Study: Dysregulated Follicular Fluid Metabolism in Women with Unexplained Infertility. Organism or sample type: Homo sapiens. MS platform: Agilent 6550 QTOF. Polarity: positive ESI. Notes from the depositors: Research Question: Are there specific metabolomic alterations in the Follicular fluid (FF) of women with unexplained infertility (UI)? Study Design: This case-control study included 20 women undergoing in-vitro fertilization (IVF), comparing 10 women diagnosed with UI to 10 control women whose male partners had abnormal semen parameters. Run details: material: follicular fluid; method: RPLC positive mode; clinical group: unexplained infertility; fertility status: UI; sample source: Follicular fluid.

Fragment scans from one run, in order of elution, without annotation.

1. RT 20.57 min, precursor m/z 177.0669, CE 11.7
101.0155	24
101.9775	3
102.0103	16
107.0416	9
118.9896	12
119.0266	100
120.0231	6
121.0214	31
135.0404	3
136.0382	2
137.0665	2
140.0520	4
142.0413	6
160.0518	3

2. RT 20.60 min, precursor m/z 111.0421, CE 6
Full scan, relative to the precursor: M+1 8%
110.0659	2
111.0423	100
111.0777	5

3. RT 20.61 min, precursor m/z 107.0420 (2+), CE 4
107.0459	100
109.8340	22

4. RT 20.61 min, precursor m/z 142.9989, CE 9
100.9568	50
102.0117	17
103.0161	8
103.9536	43
108.0873	18
111.9783	15
127.0217	100

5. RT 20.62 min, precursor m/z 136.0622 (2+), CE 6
107.0399	100
107.0832	47
107.5413	35
109.0612	43
119.0241	34
137.8545	19

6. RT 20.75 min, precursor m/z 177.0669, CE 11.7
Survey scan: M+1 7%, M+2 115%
101.0163	49
102.0130	17
103.0112	5
107.0414	28
113.9618	4
117.9890	3
118.9913	11
119.0260	100
120.0296	8
121.0213	34
135.9234	3
136.9288	3
137.0668	3
160.0520	5

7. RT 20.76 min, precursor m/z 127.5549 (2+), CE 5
101.0552	37
107.0429	100
109.0396	21
110.9592	50
111.0051	12
111.0409	69
112.1105	41
112.9565	15
130.1551	59
175.9271	5

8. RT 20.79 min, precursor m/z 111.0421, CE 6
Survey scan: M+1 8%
111.0418	100
111.0780	10
111.0987	1

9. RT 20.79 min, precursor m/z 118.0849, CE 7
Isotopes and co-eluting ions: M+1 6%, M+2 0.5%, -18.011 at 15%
100.0280	1
118.0847	100

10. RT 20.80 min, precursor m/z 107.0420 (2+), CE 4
109.0816	100

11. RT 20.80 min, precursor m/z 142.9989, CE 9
101.9548	100
125.0218	81
126.0245	12
127.0195	92

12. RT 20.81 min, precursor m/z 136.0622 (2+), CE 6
107.0400	100
116.9931	38
119.0322	22
138.0531	42

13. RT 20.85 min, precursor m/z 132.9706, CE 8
105.0673	63
105.9509	48
115.0313	59
132.9688	100

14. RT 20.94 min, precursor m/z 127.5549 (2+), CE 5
100.0495	86
111.0400	26
126.0480	12
129.0725	24
129.1005	100
130.0479	36
130.0836	7
130.1556	52
131.1165	41

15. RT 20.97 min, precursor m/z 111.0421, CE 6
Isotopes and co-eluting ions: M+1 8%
110.0570	5
111.0420	100
111.0787	6

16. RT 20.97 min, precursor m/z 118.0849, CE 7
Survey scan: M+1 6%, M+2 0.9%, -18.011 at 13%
102.0244	1
118.0842	100

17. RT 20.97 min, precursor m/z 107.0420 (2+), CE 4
109.0962	100

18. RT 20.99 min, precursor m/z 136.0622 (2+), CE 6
101.0161	2
107.0471	12
107.5409	4
108.0467	3
112.2508	6
119.0260	11
119.0475	4
120.0459	4
136.0588	100
138.0263	18

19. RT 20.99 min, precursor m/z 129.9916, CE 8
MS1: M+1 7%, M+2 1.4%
112.9658	100
113.1535	19
113.9586	63

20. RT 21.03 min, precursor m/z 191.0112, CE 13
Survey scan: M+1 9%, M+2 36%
104.9961	29
107.0578	29
108.0659	32
113.9733	39
114.0144	53
114.9277	30
116.9931	32
121.0737	28
132.8999	31
132.9696	95
133.0632	25
148.9420	100
150.9382	51
162.0494	29

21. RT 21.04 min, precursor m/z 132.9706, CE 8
101.9368	67
106.0723	17
107.0438	62
107.0574	27
114.0138	39
114.9458	82
132.9676	100

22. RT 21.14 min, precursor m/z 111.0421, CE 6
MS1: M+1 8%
110.0331	1
111.0424	100
111.0773	10

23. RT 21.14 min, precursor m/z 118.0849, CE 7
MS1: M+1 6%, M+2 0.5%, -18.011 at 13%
100.0280	1
118.0844	100

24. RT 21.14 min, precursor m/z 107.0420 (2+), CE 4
109.0494	100
109.0998	77
111.0432	63

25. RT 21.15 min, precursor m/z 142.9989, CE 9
125.0218	79
126.0206	75
128.0491	100

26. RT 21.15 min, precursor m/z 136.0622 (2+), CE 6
105.0675	18
106.0625	8
107.0413	50
107.0687	2
107.0831	7
109.0241	28
119.0242	31
136.0584	100

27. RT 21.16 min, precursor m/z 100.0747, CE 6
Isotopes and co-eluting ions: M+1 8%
100.0378	46
100.0805	100

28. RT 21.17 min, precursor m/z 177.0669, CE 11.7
101.0161	46
102.0094	2
107.0413	39
116.9901	3
117.0685	3
118.9910	8
119.0057	4
119.0261	100
120.0258	7
121.0219	26
131.0430	4
134.0560	4
142.0402	3
177.0641	5

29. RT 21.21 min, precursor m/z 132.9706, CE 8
100.9566	20
103.9529	17
104.0488	6
106.0710	45
107.0439	30
114.0884	100
117.0572	52
132.9713	56

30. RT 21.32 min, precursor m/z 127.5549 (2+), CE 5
107.0399	55
109.0962	26
111.0414	100
129.0974	30
129.9954	58
130.1195	26
130.1566	43
173.2215	83

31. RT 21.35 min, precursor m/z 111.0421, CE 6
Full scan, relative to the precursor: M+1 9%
111.0420	100
111.0785	7

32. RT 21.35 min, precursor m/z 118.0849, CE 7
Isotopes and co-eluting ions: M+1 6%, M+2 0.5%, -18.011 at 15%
118.0621	1
118.0843	100

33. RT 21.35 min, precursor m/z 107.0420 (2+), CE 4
109.0710	100
109.0985	72

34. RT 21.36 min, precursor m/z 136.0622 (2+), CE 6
107.0454	24
107.0831	35
108.0511	28
120.0448	17
136.0586	100
138.0714	23

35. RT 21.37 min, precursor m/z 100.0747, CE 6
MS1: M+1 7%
100.0387	49
100.0813	100

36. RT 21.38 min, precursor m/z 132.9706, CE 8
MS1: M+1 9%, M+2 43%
105.0682	16
114.9417	8
121.0626	100

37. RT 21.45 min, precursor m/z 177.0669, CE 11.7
101.0163	50
102.0099	5
107.0414	15
114.9801	5
117.9887	8
118.9908	11
119.0259	100
120.0299	5
121.0209	18
121.0623	3
135.0540	3
137.0663	3
143.0382	4
177.0631	10

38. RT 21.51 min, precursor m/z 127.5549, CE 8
100.0496	100
100.0734	10
101.0551	37
109.0346	11
111.0416	24

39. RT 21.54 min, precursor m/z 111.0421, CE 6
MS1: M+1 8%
110.0577	3
111.0423	100
111.0782	7

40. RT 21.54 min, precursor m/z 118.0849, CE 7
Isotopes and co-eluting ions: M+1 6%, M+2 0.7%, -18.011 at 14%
104.0630	1
118.0846	100

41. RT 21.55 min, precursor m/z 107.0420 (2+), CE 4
106.0232	26
107.0107	31
107.0470	30
108.0402	28
108.0777	100

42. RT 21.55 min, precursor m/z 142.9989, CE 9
101.0139	20
102.8905	12
102.9651	100
103.9529	88
104.9568	83
116.1029	63
125.0087	90
127.0078	53
128.0460	35

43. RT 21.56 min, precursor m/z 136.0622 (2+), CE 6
107.0409	17
107.0579	22
108.3953	3
108.5418	4
119.0437	5
120.0111	3
136.0595	100
137.6759	2
138.0221	9
138.0602	4

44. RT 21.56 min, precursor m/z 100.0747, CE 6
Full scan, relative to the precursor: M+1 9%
100.0366	18
100.0812	100

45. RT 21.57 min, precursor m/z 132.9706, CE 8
101.0161	61
105.0685	68
106.0623	100
115.0017	38
117.0534	28
119.0323	39

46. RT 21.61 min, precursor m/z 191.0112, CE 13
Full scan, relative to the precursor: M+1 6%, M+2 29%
103.0173	9
107.0470	7
107.0809	8
113.9730	14
114.0141	18
131.9469	26
131.9937	9
132.9711	100
133.0422	10
133.9256	11
144.0437	7
160.0471	9
161.0727	6
172.0363	6

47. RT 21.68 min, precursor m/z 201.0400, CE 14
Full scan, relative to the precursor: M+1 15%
101.9934	16
102.0899	18
105.0030	16
108.0409	23
114.9828	30
115.9831	24
118.9905	13
123.9646	28
124.9673	13
127.0217	23
142.9984	100
143.9936	20
144.0407	12
158.9698	14

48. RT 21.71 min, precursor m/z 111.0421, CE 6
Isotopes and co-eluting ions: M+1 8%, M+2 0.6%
111.0417	100
111.0786	6

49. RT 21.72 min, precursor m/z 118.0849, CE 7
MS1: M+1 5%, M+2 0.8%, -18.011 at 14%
101.0127	1
118.0844	100

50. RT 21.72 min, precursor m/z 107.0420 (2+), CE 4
106.0621	36
107.0256	48
107.0584	52
108.0801	100

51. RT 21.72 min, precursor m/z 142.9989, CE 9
101.0162	34
102.0127	22
103.0355	67
116.0614	46
141.0665	25
142.9974	100

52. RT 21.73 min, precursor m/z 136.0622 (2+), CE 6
106.5611	17
107.0401	10
109.1000	17
116.9931	8
119.0266	55
136.0593	100
138.0529	31
138.0624	27

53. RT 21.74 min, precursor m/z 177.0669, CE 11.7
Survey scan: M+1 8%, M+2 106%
101.0158	36
102.0109	8
103.0114	6
107.0435	14
116.9932	3
117.9892	4
118.9911	8
119.0261	100
121.0216	33
131.0479	2
134.9666	3
142.0513	3
153.9769	2
159.0421	3

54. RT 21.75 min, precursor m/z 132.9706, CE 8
103.0523	12
105.0673	11
107.0831	52
113.9621	100
115.0014	24
115.0448	72
116.9928	11
117.0733	23
132.9719	55

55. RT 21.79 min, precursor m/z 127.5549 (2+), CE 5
107.0396	93
109.0998	37
125.5205	26
129.0673	87
129.1004	19
129.1357	24
130.0840	100

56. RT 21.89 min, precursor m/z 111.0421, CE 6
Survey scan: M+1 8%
111.0419	100
111.0776	5

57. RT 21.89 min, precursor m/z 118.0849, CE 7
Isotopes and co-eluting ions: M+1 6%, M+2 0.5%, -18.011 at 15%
106.0656	1
118.0848	100

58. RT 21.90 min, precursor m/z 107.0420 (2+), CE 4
109.0962	100
109.5267	20

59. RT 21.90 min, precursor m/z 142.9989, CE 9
101.0234	90
103.9529	31
112.9647	96
124.0380	100
126.9878	32

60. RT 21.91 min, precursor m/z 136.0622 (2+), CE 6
117.0496	4
118.9183	8
119.0253	22
136.0586	100

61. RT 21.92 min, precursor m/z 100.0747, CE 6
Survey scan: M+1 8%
100.0353	40
100.0800	100

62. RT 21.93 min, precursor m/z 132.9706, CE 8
103.0317	73
105.0673	44
107.0462	100
114.0138	65
114.9464	81
116.0465	67
117.0690	38

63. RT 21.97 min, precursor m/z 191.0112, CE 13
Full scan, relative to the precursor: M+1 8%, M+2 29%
100.0180	15
104.0063	20
105.0280	19
131.9265	27
132.9697	100
133.0416	37
133.9677	16
135.0403	16
146.0241	15
148.9411	14
149.0151	20
149.9422	31
173.1300	15
175.0351	17

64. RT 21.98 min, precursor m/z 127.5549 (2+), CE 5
100.0488	59
106.9318	4
109.0380	27
111.0415	16
129.0649	35
129.0980	13
130.0638	35
130.1560	100
174.8571	11

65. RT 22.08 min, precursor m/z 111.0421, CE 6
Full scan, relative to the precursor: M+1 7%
111.0418	100
111.0786	12

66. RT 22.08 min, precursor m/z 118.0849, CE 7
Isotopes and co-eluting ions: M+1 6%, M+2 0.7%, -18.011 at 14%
118.0845	100

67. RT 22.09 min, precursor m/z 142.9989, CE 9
102.0094	100
103.9529	75
111.0403	25
115.0832	32
125.0195	80
125.0697	85
127.0211	61
129.9605	27

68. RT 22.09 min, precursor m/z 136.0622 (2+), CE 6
107.0458	12
107.0579	11
109.0635	9
118.0657	12
119.0267	31
119.0412	12
136.0587	100
138.0509	11

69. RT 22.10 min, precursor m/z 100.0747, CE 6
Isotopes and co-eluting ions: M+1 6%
100.0380	26
100.0813	100

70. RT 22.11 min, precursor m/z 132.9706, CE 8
113.9692	65
113.9888	61
115.9557	30
116.0458	16
116.0681	100
119.0301	74

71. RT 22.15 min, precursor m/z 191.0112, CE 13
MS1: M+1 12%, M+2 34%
100.9321	10
110.0555	12
114.9690	9
131.9256	16
132.9003	10
132.9697	100
133.0397	20
134.0124	9
146.0538	14
148.9385	13
149.9380	9
150.9382	18
174.0153	15
175.0331	9

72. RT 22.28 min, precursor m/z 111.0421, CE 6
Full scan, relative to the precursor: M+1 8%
110.0584	7
111.0426	100
111.0783	11
111.3852	1

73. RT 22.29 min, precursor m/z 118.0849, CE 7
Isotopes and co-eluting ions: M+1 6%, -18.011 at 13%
118.0846	100

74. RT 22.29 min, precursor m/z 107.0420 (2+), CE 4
109.0643	100
111.0413	65

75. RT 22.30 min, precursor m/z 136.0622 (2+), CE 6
105.0280	21
108.0402	5
110.0320	10
117.9890	20
119.0246	25
136.0587	100

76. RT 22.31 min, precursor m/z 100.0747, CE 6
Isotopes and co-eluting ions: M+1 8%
100.0179	32
100.0370	28
100.0488	25
100.0813	100
100.1174	2

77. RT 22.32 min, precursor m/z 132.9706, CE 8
105.0673	35
107.0845	100
113.9581	50
115.0844	73
115.1003	19
115.9523	47
119.0326	85

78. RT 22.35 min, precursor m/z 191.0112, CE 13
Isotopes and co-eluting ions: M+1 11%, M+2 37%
101.0151	8
112.0737	8
116.9931	18
122.0221	7
132.8994	15
132.9701	100
133.0431	21
133.9692	14
134.9666	7
135.0414	11
144.0612	7
148.9418	17
150.9123	14
150.9383	9

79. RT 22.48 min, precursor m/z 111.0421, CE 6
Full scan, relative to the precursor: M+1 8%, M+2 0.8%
111.0421	100
111.0778	10

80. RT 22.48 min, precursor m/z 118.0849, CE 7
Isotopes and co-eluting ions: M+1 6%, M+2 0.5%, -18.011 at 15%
118.0842	100
118.1335	1

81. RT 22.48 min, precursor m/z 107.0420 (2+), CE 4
100.9879	38
109.0563	100

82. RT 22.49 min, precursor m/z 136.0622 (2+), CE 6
107.0405	18
109.0744	21
118.9914	18
119.0021	6
119.0247	3
119.0443	7
136.0604	100

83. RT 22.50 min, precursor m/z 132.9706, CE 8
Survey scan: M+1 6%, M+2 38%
107.0470	52
114.9491	30
115.9520	100
132.9737	82

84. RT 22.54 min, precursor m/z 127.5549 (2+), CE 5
101.1416	4
109.0349	13
110.0551	4
110.9668	31
111.0402	100
111.0775	79
129.0648	29
129.0965	13
130.0260	19
130.0459	9
130.1594	50

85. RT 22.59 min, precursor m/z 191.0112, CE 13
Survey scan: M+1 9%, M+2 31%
103.0317	17
108.0874	13
109.0744	18
113.9731	27
114.9827	22
115.0039	23
115.0163	13
121.0712	17
122.0472	27
132.8990	24
132.9704	100
133.0432	18
133.9821	21
172.9846	13

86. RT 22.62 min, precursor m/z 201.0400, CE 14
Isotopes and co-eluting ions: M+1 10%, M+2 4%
100.9881	12
102.9933	22
109.0975	9
112.9579	11
113.9618	11
114.9808	65
115.9760	10
131.0835	18
142.0471	11
142.9985	100
143.0465	14
143.9940	25
145.0403	11
161.0371	31

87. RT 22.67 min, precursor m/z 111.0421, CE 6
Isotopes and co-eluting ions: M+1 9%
110.0564	5
111.0423	100
111.0786	9
111.1024	1

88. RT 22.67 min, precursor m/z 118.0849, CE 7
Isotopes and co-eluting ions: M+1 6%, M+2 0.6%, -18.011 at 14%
101.0161	1
118.0840	100

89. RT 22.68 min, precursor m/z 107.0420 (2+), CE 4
109.0755	100

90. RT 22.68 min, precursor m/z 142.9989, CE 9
100.9776	83
115.0836	57
128.0776	100
129.0622	8

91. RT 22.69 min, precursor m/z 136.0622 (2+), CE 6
107.0477	28
107.0600	19
107.0832	29
109.0713	27
110.0550	8
118.9935	10
119.0261	97
120.0451	15
136.0590	100
138.0222	15
138.0516	54
139.0400	16
